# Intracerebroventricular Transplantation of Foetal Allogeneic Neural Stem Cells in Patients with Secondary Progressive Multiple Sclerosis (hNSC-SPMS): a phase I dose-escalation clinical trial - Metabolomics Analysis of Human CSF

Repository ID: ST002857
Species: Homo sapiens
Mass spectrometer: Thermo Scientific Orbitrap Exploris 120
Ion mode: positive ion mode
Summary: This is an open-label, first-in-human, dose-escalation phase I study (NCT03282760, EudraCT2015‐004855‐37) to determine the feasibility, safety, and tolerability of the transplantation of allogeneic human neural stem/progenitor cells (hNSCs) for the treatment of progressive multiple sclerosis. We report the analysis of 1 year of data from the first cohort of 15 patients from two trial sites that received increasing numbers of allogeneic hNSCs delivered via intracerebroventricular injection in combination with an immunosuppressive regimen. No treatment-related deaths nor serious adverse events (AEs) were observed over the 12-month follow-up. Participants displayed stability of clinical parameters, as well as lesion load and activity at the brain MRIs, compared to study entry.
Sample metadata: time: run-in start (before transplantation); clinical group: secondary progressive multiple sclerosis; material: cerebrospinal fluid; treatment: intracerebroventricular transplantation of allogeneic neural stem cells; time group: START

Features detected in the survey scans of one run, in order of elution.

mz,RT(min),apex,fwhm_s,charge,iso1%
818.193,2.73,2.1e5,4,-,-
87.092,2.73,1.8e5,2,-,-
705.582,2.73,1.3e5,9,-,-
900.570,2.73,1.2e5,9,-,-
158.165,2.73,6.2e4,13,-,-
341.266,2.74,7.1e5,1,1,17
336.311,2.74,1.4e5,2,-,-
840.158,2.74,1.3e5,3,1,75
319.284,2.74,8.6e4,1,-,-
299.258,2.74,6.1e4,7,-,-
144.960,2.74,6.1e4,3,-,-
845.113,2.74,1.8e5,2,1,68
707.492,2.74,6.1e4,2,-,-
787.145,2.74,4.6e4,2,-,-
308.026,2.75,8.7e4,4,-,-
874.181,2.75,7.2e4,4,-,-
702.537,2.75,6.6e4,2,-,-
757.621,2.75,5.8e4,7,-,-
842.156,2.75,1.1e5,3,1,47
105.042,2.75,5.5e4,6,-,-
145.004,2.75,5.0e4,2,-,-
780.191,2.75,1.4e5,1,1,77
785.147,2.75,1.2e5,2,-,-
110.522,2.75,7.3e4,2,-,-
656.227,2.75,5.4e4,5,-,-
658.511,2.76,1.4e5,2,-,-
663.466,2.76,1.1e5,3,-,-
786.147,2.76,1.1e5,1,-,-
297.240,2.76,1.8e5,1,-,-
616.122,2.76,7.9e4,4,-,-
797.625,2.76,6.0e4,10,-,-
113.071,2.77,6.7e5,1,-,-
124.087,2.77,6.2e5,1,-,-
878.285,2.77,3.2e5,3,1,66
87.092,2.77,1.4e5,1,-,-
352.793,2.77,8.2e4,4,-,-
594.158,2.77,7.4e4,4,-,-
88.112,2.77,5.8e4,3,-,-
144.066,2.77,4.7e4,4,-,-
550.629,2.77,6.2e5,36,-,-
614.484,2.77,2.8e5,2,1,32
877.189,2.77,1.9e5,5,1,84
871.181,2.77,1.7e5,4,1,52
877.267,2.77,1.4e5,4,-,-
876.267,2.77,1.4e5,3,-,-
718.228,2.77,1.4e5,2,-,-
659.514,2.77,7.4e4,2,-,-
344.289,2.77,7.1e4,5,-,-
269.211,2.77,6.1e4,5,-,-
834.655,2.77,5.6e4,9,-,-
595.156,2.77,5.6e4,5,-,-
771.610,2.77,5.5e4,9,1,55
224.067,2.77,4.9e4,3,-,-
716.230,2.78,3.3e5,2,-,-
709.167,2.78,2.7e5,3,1,51
744.591,2.78,1.2e5,4,-,-
261.131,2.78,6.7e4,14,-,-
67.042,2.78,6.4e4,6,-,-
229.141,2.78,5.8e4,4,-,-
128.904,2.78,4.8e4,2,-,-
820.620,2.78,4.7e4,4,-,-
570.458,2.78,4.1e5,2,1,28
794.606,2.78,2.6e5,14,-,-
593.158,2.78,1.9e5,5,-,-
723.183,2.78,9.7e4,2,-,-
312.326,2.78,9.7e4,2,-,-
540.124,2.79,5.5e5,1,1,39
523.098,2.79,3.5e5,1,1,34
469.314,2.79,1.5e5,1,-,-
742.575,2.79,1.3e5,5,-,-
100.076,2.79,8.2e4,15,-,-
110.522,2.79,6.2e4,4,-,-
553.390,2.79,6.0e4,4,-,-
773.589,2.79,4.7e4,4,-,-
811.605,2.79,6.4e5,17,-,-
619.440,2.79,2.5e5,2,1,49
668.619,2.79,6.6e4,2,-,-
553.100,2.79,6.6e4,1,-,-
449.114,2.79,5.3e4,2,-,-
575.413,2.79,5.0e5,2,1,37
401.075,2.79,5.0e5,2,1,22
429.089,2.79,4.9e5,2,1,34
872.540,2.79,3.8e5,2,1,55
874.555,2.79,3.6e5,2,1,51
171.943,2.79,3.6e5,1,-,-
816.588,2.79,2.9e5,2,1,52
876.571,2.79,2.2e5,2,1,69
294.939,2.79,2.0e5,4,-,-
900.571,2.79,1.6e5,2,1,46
766.537,2.79,1.6e5,2,1,64
173.941,2.79,1.6e5,1,-,-
818.605,2.79,1.3e5,2,1,62
374.303,2.79,1.0e5,1,-,-
940.528,2.79,8.9e4,2,1,68
833.651,2.79,8.6e4,3,-,-
414.107,2.79,8.2e4,2,-,-
475.112,2.79,6.4e4,1,-,-
728.521,2.79,6.0e4,2,-,-
486.147,2.80,7.6e5,2,1,31
754.536,2.80,7.2e5,2,1,43
